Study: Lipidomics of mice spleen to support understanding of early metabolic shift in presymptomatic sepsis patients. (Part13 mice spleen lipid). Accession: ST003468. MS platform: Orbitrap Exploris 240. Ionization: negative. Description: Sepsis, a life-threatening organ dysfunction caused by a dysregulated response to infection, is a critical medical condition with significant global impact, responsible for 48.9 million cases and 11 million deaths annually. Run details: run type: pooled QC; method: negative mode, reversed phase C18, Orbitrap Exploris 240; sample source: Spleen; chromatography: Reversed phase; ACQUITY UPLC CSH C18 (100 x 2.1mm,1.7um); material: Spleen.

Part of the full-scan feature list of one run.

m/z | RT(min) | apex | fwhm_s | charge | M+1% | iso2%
465.304 | 2.71 | 8.7e5 | 5 | 1 | 33 | -
207.837 | 2.72 | 3.8e5 | 25 | - | - | -
205.840 | 2.76 | 3.7e5 | 24 | - | - | -
757.073 | 2.78 | 3.5e5 | 4 | 1 | 70 | 54
767.969 | 2.78 | 3.2e5 | 5 | 1 | 50 | 36
547.092 | 2.79 | 5.2e5 | 5 | 1 | 42 | -
660.000 | 2.81 | 2.3e6 | 5 | 1 | 53 | 93
680.057 | 2.81 | 2.1e6 | 5 | 1 | 53 | 36
663.995 | 2.81 | 8.4e5 | 5 | 1 | 42 | 18
219.845 | 2.83 | 5.9e5 | 24 | - | - | -
206.973 | 2.84 | 2.2e6 | 26 | - | - | -
221.842 | 2.84 | 4.0e5 | 24 | - | - | -
215.868 | 2.84 | 3.0e5 | 24 | - | - | -
729.995 | 2.85 | 4.5e5 | 3 | 1 | 53 | 63
738.014 | 2.89 | 2.8e6 | 10 | 1 | 40 | 23
795.031 | 2.89 | 4.5e5 | 3 | - | - | -
772.992 | 2.89 | 4.4e5 | 9 | - | - | -
758.025 | 2.89 | 3.9e5 | 9 | - | - | -
742.052 | 2.89 | 3.3e5 | 3 | - | - | -
769.995 | 2.90 | 7.5e5 | 9 | 1 | 56 | -
730.119 | 2.90 | 6.9e5 | 9 | - | - | -
773.991 | 2.90 | 6.8e5 | 8 | - | - | -
657.067 | 2.90 | 4.1e5 | 2 | - | - | -
759.022 | 2.90 | 3.9e5 | 10 | - | - | -
699.123 | 2.90 | 3.3e5 | 2 | - | - | -
1295.274 | 2.91 | 4.6e5 | 8 | - | - | -
1315.197 | 2.91 | 4.5e5 | 8 | - | - | -
634.154 | 2.92 | 4.6e5 | 6 | - | - | -
635.150 | 2.93 | 2.2e6 | 6 | 1 | 61 | 44
433.103 | 2.93 | 1.8e6 | 5 | 1 | 36 | 30
680.158 | 2.93 | 1.6e6 | 6 | - | - | -
201.071 | 2.93 | 6.0e5 | 5 | - | - | -
1274.311 | 2.93 | 5.3e5 | 3 | - | - | -
357.086 | 2.93 | 5.1e5 | 5 | - | - | -
227.495 | 2.93 | 4.9e5 | 5 | - | - | -
672.149 | 2.93 | 4.6e5 | 7 | - | - | -
794.111 | 2.93 | 4.1e5 | 7 | - | - | -
653.162 | 2.93 | 3.6e5 | 5 | - | - | -
1308.202 | 2.94 | 2.6e6 | 8 | 1 | 129 | -
317.071 | 2.94 | 2.2e6 | 5 | - | - | -
359.083 | 2.94 | 1.6e6 | 4 | - | - | -
203.074 | 2.94 | 1.2e6 | 5 | - | - | -
731.066 | 2.94 | 9.7e5 | 5 | - | - | -
315.057 | 2.94 | 9.0e5 | 5 | - | - | -
689.137 | 2.94 | 8.8e5 | 5 | 1 | 44 | 47
285.065 | 2.94 | 7.3e5 | 6 | - | - | -
733.064 | 2.94 | 6.3e5 | 4 | 1 | 66 | -
434.872 | 2.94 | 3.9e5 | 6 | - | - | -
1333.209 | 2.94 | 3.1e5 | 8 | - | - | -
203.087 | 2.95 | 2.8e6 | 5 | - | - | -
521.082 | 2.95 | 1.0e6 | 6 | - | - | -
709.078 | 2.95 | 9.0e5 | 7 | 1 | 65 | -
522.083 | 2.95 | 7.9e5 | 5 | - | - | -
732.065 | 2.95 | 7.6e5 | 5 | - | - | -
738.081 | 2.95 | 6.5e5 | 8 | 1 | 64 | 64
757.026 | 2.95 | 4.7e5 | 5 | - | - | -
339.074 | 2.95 | 4.3e5 | 6 | - | - | -
697.127 | 2.95 | 3.9e5 | 8 | - | - | -
776.104 | 2.95 | 3.8e5 | 10 | - | - | -
581.140 | 2.96 | 1.4e6 | 4 | 1 | 55 | 41
804.058 | 2.96 | 4.9e5 | 10 | - | - | -
769.128 | 2.96 | 3.4e5 | 8 | - | - | -
729.120 | 2.97 | 1.5e6 | 10 | - | - | -
771.992 | 2.97 | 1.1e6 | 9 | - | - | -
1270.229 | 2.97 | 4.4e5 | 7 | 1 | 77 | -
440.888 | 2.97 | 4.3e5 | 24 | - | - | -
699.124 | 2.97 | 4.1e5 | 5 | - | - | -
655.068 | 2.98 | 2.3e6 | 6 | 1 | 54 | 46
701.074 | 2.99 | 5.8e5 | 3 | - | - | -
732.023 | 2.99 | 4.0e5 | 4 | - | - | -
822.064 | 2.99 | 3.2e5 | 5 | - | - | -
747.045 | 3.01 | 2.3e6 | 11 | 1 | 62 | 29
794.029 | 3.01 | 6.7e5 | 11 | 1 | 69 | 79
775.104 | 3.01 | 5.7e5 | 10 | - | - | -
742.052 | 3.01 | 3.4e5 | 5 | 1 | 55 | -
991.419 | 3.02 | 4.7e5 | 3 | 1 | 69 | 44
741.020 | 3.03 | 3.5e5 | 5 | 1 | 48 | -
482.166 | 3.04 | 2.3e6 | 3 | 1 | 23 | 63
791.123 | 3.04 | 1.5e6 | 4 | 1 | 63 | 52
631.078 | 3.04 | 1.1e6 | 5 | 1 | 58 | 68
954.281 | 3.04 | 8.7e5 | 5 | 1 | 76 | 82
518.142 | 3.04 | 7.0e5 | 4 | 1 | 32 | 96
492.194 | 3.04 | 6.6e5 | 3 | 1 | 26 | 30
709.096 | 3.04 | 6.5e5 | 8 | - | - | -
935.356 | 3.04 | 5.8e5 | 5 | - | - | -
502.223 | 3.04 | 4.5e5 | 4 | 1 | 32 | -
473.270 | 3.04 | 3.7e5 | 3 | - | - | -
505.051 | 3.05 | 2.5e6 | 5 | 1 | 39 | 29
299.026 | 3.05 | 1.0e6 | 5 | - | - | -
431.032 | 3.05 | 9.0e5 | 5 | 1 | 44 | 27
964.310 | 3.05 | 5.2e5 | 4 | 1 | 89 | 48
418.071 | 3.06 | 8.3e5 | 4 | 1 | 17 | 34
416.074 | 3.06 | 7.3e5 | 4 | 1 | 24 | -
731.065 | 3.06 | 5.2e5 | 4 | - | - | -
375.042 | 3.06 | 3.5e5 | 6 | - | - | -
357.014 | 3.06 | 3.2e5 | 4 | - | - | -
355.158 | 3.06 | 3.2e5 | 3 | - | - | -
936.358 | 3.07 | 4.0e5 | 5 | 1 | 78 | 42
523.061 | 3.07 | 4.0e5 | 5 | 1 | 40 | 37
651.102 | 3.10 | 1.0e6 | 3 | 1 | 49 | 33
